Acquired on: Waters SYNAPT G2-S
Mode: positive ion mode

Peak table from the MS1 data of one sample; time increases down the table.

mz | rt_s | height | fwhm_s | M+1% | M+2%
835.526 | 847 | 2.3e2 | 4 | - | -
788.603 | 847 | 5.3e2 | 6 | - | -
970.729 | 847 | 4.2e2 | 9 | - | -
549.415 | 847 | 3.7e2 | 5 | - | -
616.504 | 847 | 2.4e2 | 3 | - | -
944.714 | 848 | 5.4e2 | 12 | 85 | -
927.695 | 848 | 4.9e2 | 3 | - | -
760.584 | 848 | 4.7e2 | 4 | - | -
549.489 | 848 | 4.3e2 | 6 | - | -
751.430 | 848 | 3.9e2 | 6 | - | -
888.573 | 848 | 3.8e2 | 4 | - | -
959.697 | 848 | 3.1e2 | 6 | - | -
993.745 | 848 | 3.1e2 | 3 | - | -
640.622 | 848 | 2.4e2 | 3 | - | -
768.664 | 848 | 5.1e2 | 5 | - | -
911.749 | 848 | 4.7e2 | 4 | - | -
277.216 | 848 | 3.7e2 | 8 | - | -
633.502 | 848 | 3.3e2 | 5 | - | -
888.733 | 848 | 3.1e2 | 3 | - | -
236.168 | 848 | 2.7e2 | 5 | - | -
592.502 | 848 | 2.3e2 | 4 | - | -
579.541 | 849 | 5.3e2 | 3 | - | -
279.232 | 849 | 4.9e2 | 4 | - | -
686.553 | 849 | 3.8e2 | 8 | - | -
632.620 | 849 | 3.2e2 | 3 | - | -
907.702 | 849 | 3.0e2 | 7 | 84 | -
965.709 | 849 | 2.7e2 | 2 | - | -
887.586 | 849 | 2.5e2 | 3 | - | -
803.568 | 849 | 2.5e2 | 2 | - | -
969.730 | 849 | 5.0e2 | 8 | - | -
800.562 | 849 | 4.1e2 | 4 | - | -
951.733 | 849 | 3.6e2 | 6 | - | -
882.681 | 849 | 3.1e2 | 2 | - | -
647.339 | 849 | 2.3e2 | 2 | - | -
953.733 | 849 | 5.0e2 | 3 | - | -
938.748 | 849 | 4.9e2 | 10 | - | -
761.581 | 849 | 4.7e2 | 3 | - | -
685.549 | 849 | 4.2e2 | 3 | - | -
377.198 | 849 | 4.0e2 | 5 | - | -
354.231 | 849 | 3.5e2 | 3 | - | -
857.609 | 849 | 3.5e2 | 3 | - | -
527.387 | 849 | 3.3e2 | 1 | - | -
769.910 | 849 | 3.2e2 | 2 | - | -
531.406 | 849 | 3.1e2 | 2 | - | -
820.645 | 849 | 2.8e2 | 2 | - | -
914.734 | 849 | 2.5e2 | 3 | - | -
994.717 | 849 | 2.5e2 | 3 | - | -
703.553 | 850 | 4.5e2 | 3 | - | -
903.722 | 850 | 3.2e2 | 2 | - | -
483.366 | 850 | 2.9e2 | 3 | - | -
1011.730 | 850 | 2.9e2 | 2 | - | -
772.625 | 850 | 4.1e2 | 2 | - | -
1145.800 | 850 | 3.6e2 | 3 | - | -
627.538 | 850 | 3.4e2 | 3 | - | -
661.465 | 850 | 3.1e2 | 2 | - | -
781.674 | 850 | 3.1e2 | 6 | - | -
748.425 | 850 | 3.1e2 | 1 | - | -
606.608 | 850 | 4.5e2 | 12 | - | -
939.675 | 850 | 4.4e2 | 4 | - | -
884.703 | 850 | 3.8e2 | 8 | - | -
843.612 | 850 | 3.6e2 | 2 | - | -
339.288 | 850 | 3.5e2 | 8 | - | -
640.586 | 850 | 3.1e2 | 1 | - | -
1158.801 | 850 | 3.0e2 | 4 | - | -
810.604 | 850 | 2.5e2 | 2 | - | -
910.705 | 850 | 4.6e2 | 4 | - | -
140.003 | 850 | 3.8e2 | 3 | - | -
971.730 | 850 | 3.5e2 | 5 | - | -
655.569 | 850 | 3.9e2 | 3 | - | -
959.730 | 850 | 3.7e2 | 3 | - | -
785.590 | 850 | 3.5e2 | 8 | - | -
750.934 | 850 | 3.5e2 | 2 | - | -
947.801 | 850 | 3.5e2 | 6 | - | -
783.561 | 850 | 3.4e2 | 2 | - | -
789.589 | 850 | 2.6e2 | 2 | - | -
350.254 | 850 | 2.4e2 | 1 | - | -
552.505 | 850 | 2.3e2 | 3 | - | -
899.683 | 851 | 5.2e2 | 7 | - | -
991.713 | 851 | 4.8e2 | 8 | - | -
792.569 | 851 | 4.2e2 | 2 | - | -
859.702 | 851 | 3.3e2 | 3 | - | -
895.736 | 851 | 2.9e2 | 2 | - | -
256.263 | 851 | 5.4e2 | 5 | - | -
329.317 | 851 | 3.9e2 | 11 | - | -
186.077 | 851 | 3.9e2 | 6 | - | -
423.290 | 851 | 3.4e2 | 2 | - | -
762.598 | 851 | 3.3e2 | 8 | - | -
841.577 | 851 | 2.7e2 | 4 | - | -
157.975 | 851 | 2.5e2 | 5 | - | -
341.305 | 851 | 2.5e2 | 2 | - | -
773.612 | 851 | 4.2e2 | 3 | - | -
946.786 | 851 | 3.8e2 | 8 | - | -
833.585 | 851 | 2.9e2 | 2 | - | -
955.675 | 851 | 2.9e2 | 1 | - | -
774.925 | 851 | 2.8e2 | 1 | - | -
948.800 | 851 | 2.6e2 | 3 | - | -
640.625 | 851 | 2.3e2 | 1 | - | -
744.945 | 851 | 3.9e2 | 10 | - | -
909.692 | 851 | 3.4e2 | 3 | - | -
813.622 | 851 | 3.4e2 | 4 | - | -
957.679 | 851 | 3.4e2 | 5 | - | -
1013.756 | 851 | 3.2e2 | 2 | - | -
313.177 | 851 | 3.2e2 | 5 | - | -
540.451 | 851 | 2.9e2 | 4 | - | -
773.555 | 851 | 2.8e2 | 2 | - | -
717.559 | 851 | 2.6e2 | 1 | - | -
930.705 | 851 | 2.6e2 | 2 | - | -
311.254 | 852 | 5.0e2 | 5 | - | -
956.747 | 852 | 4.3e2 | 6 | - | -
834.525 | 852 | 4.1e2 | 9 | - | -
605.478 | 852 | 4.0e2 | 12 | - | -
909.542 | 852 | 3.9e2 | 5 | - | -
827.604 | 852 | 3.0e2 | 3 | - | -
940.693 | 852 | 2.8e2 | 2 | - | -
888.557 | 852 | 5.1e2 | 3 | - | -
370.356 | 852 | 4.5e2 | 8 | - | -
775.424 | 852 | 3.6e2 | 3 | - | -
703.541 | 852 | 3.1e2 | 7 | - | -
769.429 | 852 | 2.9e2 | 4 | - | -
918.735 | 852 | 2.4e2 | 2 | - | -
814.598 | 852 | 2.4e2 | 3 | - | -
599.504 | 852 | 5.2e2 | 6 | - | -
606.612 | 852 | 4.2e2 | 2 | - | -
902.712 | 852 | 4.0e2 | 3 | - | -
936.734 | 852 | 3.4e2 | 8 | - | -
442.302 | 852 | 3.1e2 | 2 | - | -
533.420 | 852 | 2.7e2 | 3 | - | -
687.559 | 852 | 2.7e2 | 1 | - | -
956.771 | 852 | 2.5e2 | 1 | - | -
629.556 | 852 | 2.4e2 | 3 | - | -
368.424 | 852 | 2.4e2 | 2 | - | -
853.651 | 852 | 2.3e2 | 3 | - | -
367.336 | 852 | 4.4e2 | 17 | - | -
758.913 | 852 | 4.2e2 | 3 | 80 | -
355.283 | 852 | 4.1e2 | 1 | - | -
930.726 | 852 | 3.6e2 | 3 | - | -
372.348 | 852 | 2.9e2 | 2 | - | -
803.574 | 852 | 2.8e2 | 1 | - | -
811.610 | 852 | 2.8e2 | 2 | - | -
813.602 | 853 | 5.6e2 | 4 | - | -
304.301 | 853 | 3.7e2 | 8 | - | -
973.691 | 853 | 3.6e2 | 4 | - | -
656.568 | 853 | 3.3e2 | 3 | - | -
799.544 | 853 | 3.2e2 | 5 | - | -
598.488 | 853 | 2.7e2 | 3 | - | -
737.939 | 853 | 5.1e2 | 8 | - | -
801.582 | 853 | 5.0e2 | 14 | - | -
886.717 | 853 | 4.8e2 | 17 | - | -
901.694 | 853 | 4.3e2 | 2 | - | -
626.369 | 853 | 4.3e2 | 15 | - | -
469.330 | 853 | 4.1e2 | 5 | - | -
869.734 | 853 | 3.8e2 | 3 | - | -
701.528 | 853 | 3.2e2 | 7 | - | -
613.481 | 853 | 3.0e2 | 4 | - | -
981.700 | 853 | 2.8e2 | 2 | - | -
970.745 | 853 | 2.3e2 | 2 | - | -
923.690 | 853 | 4.8e2 | 18 | 59 | -
479.373 | 853 | 4.1e2 | 14 | - | -
841.572 | 853 | 3.8e2 | 3 | - | -
1133.798 | 853 | 2.4e2 | 3 | - | -
647.345 | 854 | 5.6e2 | 3 | - | -
601.519 | 854 | 4.3e2 | 12 | - | -
183.195 | 854 | 4.3e2 | 2 | - | -
600.507 | 854 | 3.3e2 | 3 | - | -
747.916 | 854 | 3.1e2 | 7 | - | -
783.578 | 854 | 5.3e2 | 12 | - | -
268.264 | 854 | 4.9e2 | 9 | - | -
617.514 | 854 | 4.5e2 | 6 | - | -
769.907 | 854 | 3.9e2 | 7 | - | -
686.557 | 854 | 3.8e2 | 8 | - | -
366.140 | 854 | 3.7e2 | 5 | - | -
780.665 | 854 | 3.5e2 | 2 | - | -
144.066 | 854 | 3.5e2 | 3 | - | -
835.524 | 854 | 3.4e2 | 2 | - | -
584.474 | 854 | 3.2e2 | 4 | - | -
140.002 | 854 | 2.9e2 | 9 | - | -
946.715 | 854 | 4.4e2 | 8 | - | -
333.336 | 854 | 4.1e2 | 11 | - | -
869.720 | 854 | 3.8e2 | 8 | - | -
171.150 | 854 | 3.1e2 | 16 | - | -
968.715 | 854 | 3.0e2 | 4 | - | -
944.701 | 854 | 2.8e2 | 4 | - | -
365.280 | 854 | 5.7e2 | 3 | - | -
939.688 | 854 | 4.8e2 | 3 | - | -
926.715 | 854 | 4.6e2 | 3 | - | -
793.685 | 854 | 4.6e2 | 4 | - | -
327.235 | 854 | 4.5e2 | 12 | - | -
815.607 | 854 | 4.4e2 | 7 | - | -
991.725 | 854 | 4.1e2 | 6 | - | -
855.593 | 854 | 4.0e2 | 8 | - | -
491.373 | 854 | 3.9e2 | 13 | - | -
803.587 | 854 | 3.5e2 | 3 | - | -
968.735 | 854 | 3.2e2 | 3 | - | -
781.677 | 854 | 3.2e2 | 9 | - | -
859.597 | 854 | 2.8e2 | 5 | - | -
895.654 | 854 | 2.8e2 | 4 | - | -
217.105 | 854 | 2.5e2 | 3 | - | -
629.481 | 854 | 2.3e2 | 2 | - | -
839.628 | 854 | 2.3e2 | 3 | - | -
343.297 | 855 | 4.5e2 | 8 | - | -
788.608 | 855 | 4.1e2 | 9 | - | -
774.927 | 855 | 4.0e2 | 7 | - | -
264.269 | 855 | 3.7e2 | 5 | - | -
586.593 | 855 | 3.4e2 | 11 | - | -
271.283 | 855 | 3.1e2 | 7 | - | -
908.686 | 855 | 3.1e2 | 4 | - | -
781.598 | 855 | 2.8e2 | 2 | - | -
552.503 | 855 | 2.4e2 | 3 | - | -
798.630 | 855 | 5.5e2 | 11 | - | -
580.536 | 855 | 5.4e2 | 9 | - | -
468.379 | 855 | 4.8e2 | 3 | - | -
819.650 | 855 | 4.7e2 | 5 | - | -
526.432 | 855 | 4.4e2 | 8 | - | -
944.726 | 855 | 4.2e2 | 4 | - | -
937.754 | 855 | 4.1e2 | 7 | - | -
837.623 | 855 | 3.6e2 | 7 | - | -
884.705 | 855 | 3.1e2 | 6 | - | -
664.454 | 855 | 2.9e2 | 3 | - | -
399.248 | 855 | 2.7e2 | 3 | - | -
881.669 | 855 | 2.7e2 | 7 | - | -
930.709 | 855 | 2.6e2 | 3 | - | -
802.591 | 855 | 2.6e2 | 3 | - | -
993.748 | 855 | 2.6e2 | 3 | - | -
814.610 | 855 | 2.5e2 | 3 | - | -
685.554 | 855 | 5.5e2 | 14 | - | -
959.728 | 855 | 5.2e2 | 3 | - | -
578.516 | 855 | 5.2e2 | 2 | - | -
827.598 | 855 | 4.2e2 | 4 | - | -
817.569 | 855 | 4.0e2 | 7 | - | -
750.930 | 855 | 3.8e2 | 8 | - | -
957.745 | 855 | 3.5e2 | 3 | - | -
576.503 | 855 | 3.3e2 | 7 | - | -
629.549 | 855 | 3.2e2 | 10 | - | -
783.609 | 855 | 2.9e2 | 6 | - | -
848.628 | 855 | 2.4e2 | 7 | - | -
657.576 | 857 | 4.7e2 | 5 | - | -
338.341 | 857 | 4.7e2 | 6 | - | -
601.518 | 857 | 4.5e2 | 4 | - | -
947.802 | 857 | 4.0e2 | 4 | - | -
913.581 | 857 | 3.8e2 | 5 | - | -
400.380 | 857 | 3.8e2 | 11 | - | -
984.721 | 857 | 3.0e2 | 5 | - | -
522.598 | 857 | 2.7e2 | 7 | - | -
657.585 | 857 | 5.4e2 | 5 | - | -
716.550 | 857 | 4.1e2 | 4 | - | -
840.628 | 857 | 3.6e2 | 3 | - | -
907.700 | 857 | 3.5e2 | 10 | 91 | -
385.237 | 857 | 3.1e2 | 8 | - | -
337.237 | 857 | 3.1e2 | 5 | - | -
661.468 | 857 | 3.0e2 | 3 | - | -
762.592 | 857 | 2.8e2 | 5 | - | -
958.709 | 857 | 2.7e2 | 5 | - | -
505.391 | 857 | 2.7e2 | 6 | - | -
549.484 | 857 | 2.5e2 | 6 | - | -
994.738 | 857 | 2.4e2 | 3 | - | -
1145.807 | 857 | 4.5e2 | 4 | - | -
947.702 | 857 | 3.6e2 | 2 | - | -
519.402 | 857 | 3.6e2 | 7 | - | -
325.213 | 857 | 3.5e2 | 4 | - | -
775.432 | 857 | 3.3e2 | 7 | - | -
888.570 | 857 | 3.2e2 | 6 | - | -
496.421 | 857 | 2.9e2 | 6 | - | -
751.933 | 857 | 2.7e2 | 4 | - | -
576.510 | 858 | 3.4e2 | 5 | - | -
783.563 | 858 | 3.3e2 | 5 | - | -
442.304 | 858 | 2.7e2 | 4 | - | -
931.750 | 858 | 2.6e2 | 7 | - | -
368.426 | 858 | 2.5e2 | 4 | - | -
339.288 | 858 | 2.5e2 | 7 | - | -
969.742 | 858 | 4.8e2 | 3 | - | -
959.713 | 858 | 4.8e2 | 10 | - | -
138.055 | 858 | 4.6e2 | 3 | - | -
843.598 | 858 | 4.0e2 | 9 | - | -
785.591 | 858 | 3.9e2 | 5 | - | -
957.700 | 858 | 3.7e2 | 8 | - | -
494.392 | 858 | 3.5e2 | 2 | - | -
836.645 | 858 | 2.8e2 | 4 | - | -
355.282 | 858 | 2.6e2 | 10 | - | -
841.581 | 858 | 2.5e2 | 3 | - | -
628.499 | 859 | 4.7e2 | 8 | - | -
761.572 | 859 | 3.2e2 | 2 | - | -
887.579 | 859 | 3.0e2 | 4 | - | -
745.454 | 859 | 2.4e2 | 3 | - | -
853.641 | 859 | 2.3e2 | 2 | - | -
955.713 | 859 | 4.7e2 | 3 | - | -
187.145 | 859 | 4.6e2 | 12 | - | -
658.508 | 859 | 3.7e2 | 5 | - | -
837.623 | 859 | 3.2e2 | 1 | - | -
841.625 | 859 | 3.0e2 | 3 | - | -
949.697 | 859 | 2.9e2 | 5 | - | -
717.529 | 859 | 2.7e2 | 3 | - | -
961.732 | 859 | 2.6e2 | 3 | - | -
279.232 | 859 | 4.0e2 | 12 | - | -
366.140 | 859 | 4.0e2 | 4 | - | -
976.752 | 859 | 3.8e2 | 1 | - | -
688.157 | 859 | 3.2e2 | 5 | - | -
970.744 | 859 | 3.2e2 | 6 | - | -
966.710 | 859 | 3.1e2 | 5 | - | -
556.440 | 859 | 2.5e2 | 2 | - | -
603.540 | 860 | 5.4e2 | 3 | - | -
819.645 | 860 | 4.5e2 | 6 | - | -
721.507 | 860 | 2.9e2 | 2 | - | -
827.644 | 860 | 2.4e2 | 2 | - | -
615.500 | 860 | 5.3e2 | 4 | - | -
744.439 | 860 | 5.1e2 | 3 | - | -
584.475 | 860 | 4.5e2 | 4 | - | -
804.604 | 860 | 3.6e2 | 9 | - | -
788.597 | 860 | 3.3e2 | 2 | - | -
186.077 | 860 | 3.2e2 | 8 | - | -
343.296 | 860 | 3.2e2 | 6 | - | -
785.621 | 860 | 2.6e2 | 2 | - | -
770.411 | 860 | 2.5e2 | 2 | - | -
773.608 | 860 | 2.4e2 | 4 | - | -
441.293 | 860 | 5.6e2 | 2 | - | -
111.092 | 860 | 5.1e2 | 9 | - | -
738.439 | 860 | 3.8e2 | 4 | - | -
843.617 | 860 | 3.7e2 | 7 | - | -
959.736 | 860 | 3.3e2 | 2 | - | -
901.710 | 860 | 3.2e2 | 7 | - | -
623.296 | 860 | 3.2e2 | 3 | - | -
601.519 | 860 | 2.9e2 | 3 | - | -
817.600 | 860 | 2.9e2 | 4 | - | -
869.606 | 860 | 2.8e2 | 2 | - | -
887.735 | 860 | 2.8e2 | 3 | - | -
859.620 | 860 | 2.6e2 | 4 | - | -
301.285 | 860 | 5.2e2 | 4 | - | -
393.301 | 860 | 4.1e2 | 2 | - | -
751.434 | 860 | 4.0e2 | 1 | - | -
632.634 | 860 | 3.5e2 | 11 | - | -
606.608 | 860 | 3.5e2 | 11 | - | -
788.582 | 860 | 2.9e2 | 1 | - | -
956.730 | 860 | 2.8e2 | 2 | - | -
421.348 | 860 | 2.5e2 | 7 | - | -
761.912 | 861 | 4.4e2 | 5 | - | -
604.543 | 861 | 4.2e2 | 3 | - | -
945.706 | 861 | 4.1e2 | 5 | - | -
793.664 | 861 | 3.8e2 | 3 | 56 | -
747.923 | 861 | 3.2e2 | 2 | - | -
971.750 | 861 | 2.8e2 | 2 | - | -
975.694 | 861 | 2.8e2 | 1 | - | -
812.533 | 861 | 5.1e2 | 3 | - | -
737.943 | 861 | 4.5e2 | 2 | - | -
701.527 | 861 | 4.0e2 | 5 | - | -
787.569 | 861 | 3.4e2 | 2 | - | -
549.491 | 861 | 3.2e2 | 3 | - | -
951.696 | 861 | 3.1e2 | 2 | - | -
815.574 | 861 | 2.6e2 | 2 | - | -
940.704 | 861 | 2.3e2 | 2 | - | -
468.381 | 861 | 4.4e2 | 4 | - | -
290.086 | 861 | 4.4e2 | 2 | - | -
932.777 | 861 | 3.0e2 | 2 | - | -
144.067 | 861 | 3.0e2 | 10 | - | -
731.931 | 861 | 2.8e2 | 4 | - | -
955.673 | 861 | 2.6e2 | 2 | - | -
802.587 | 861 | 2.3e2 | 4 | - | -
955.753 | 861 | 5.0e2 | 8 | - | -
945.784 | 861 | 4.9e2 | 13 | 80 | -
716.553 | 861 | 4.2e2 | 8 | - | -
655.564 | 861 | 4.0e2 | 12 | - | -
903.714 | 861 | 3.2e2 | 7 | - | -
368.425 | 861 | 3.0e2 | 2 | - | -
192.159 | 861 | 2.8e2 | 2 | - | -
631.490 | 861 | 5.0e2 | 2 | - | -
993.738 | 861 | 3.3e2 | 5 | - | -
899.691 | 861 | 3.0e2 | 5 | - | -
1158.805 | 861 | 2.9e2 | 8 | - | -
955.723 | 862 | 5.3e2 | 6 | - | -
540.445 | 862 | 3.6e2 | 9 | - | -
691.514 | 862 | 3.6e2 | 4 | - | -
799.569 | 862 | 3.5e2 | 5 | - | -
124.965 | 862 | 3.2e2 | 6 | - | -
971.723 | 862 | 3.1e2 | 5 | - | -
884.697 | 862 | 3.0e2 | 4 | - | -
785.590 | 862 | 2.9e2 | 3 | - | -
839.633 | 862 | 2.8e2 | 2 | - | -
985.722 | 862 | 2.6e2 | 4 | - | -
936.739 | 862 | 2.6e2 | 2 | - | -
579.540 | 862 | 4.5e2 | 2 | - | -
614.487 | 862 | 4.0e2 | 3 | - | -
1132.798 | 862 | 3.6e2 | 4 | 66 | -
494.394 | 862 | 3.6e2 | 4 | - | -
760.585 | 862 | 3.5e2 | 1 | - | -
703.546 | 862 | 3.3e2 | 6 | - | -
967.714 | 862 | 3.2e2 | 2 | - | -
815.599 | 862 | 3.1e2 | 2 | - | -
661.465 | 862 | 3.0e2 | 3 | - | -
950.715 | 862 | 2.9e2 | 1 | - | -
792.658 | 862 | 4.3e2 | 2 | - | -
311.294 | 862 | 3.1e2 | 2 | - | -
809.594 | 862 | 2.7e2 | 3 | - | -
827.604 | 862 | 2.3e2 | 2 | - | -
783.569 | 862 | 3.8e2 | 6 | - | -
829.572 | 862 | 3.0e2 | 4 | - | -
975.714 | 862 | 2.6e2 | 1 | - | -
817.579 | 863 | 4.6e2 | 2 | - | -
925.719 | 863 | 4.1e2 | 6 | - | -
338.343 | 863 | 4.0e2 | 3 | - | -
954.707 | 863 | 3.6e2 | 2 | - | -
815.560 | 863 | 3.4e2 | 4 | - | -
820.645 | 863 | 3.2e2 | 3 | - | -
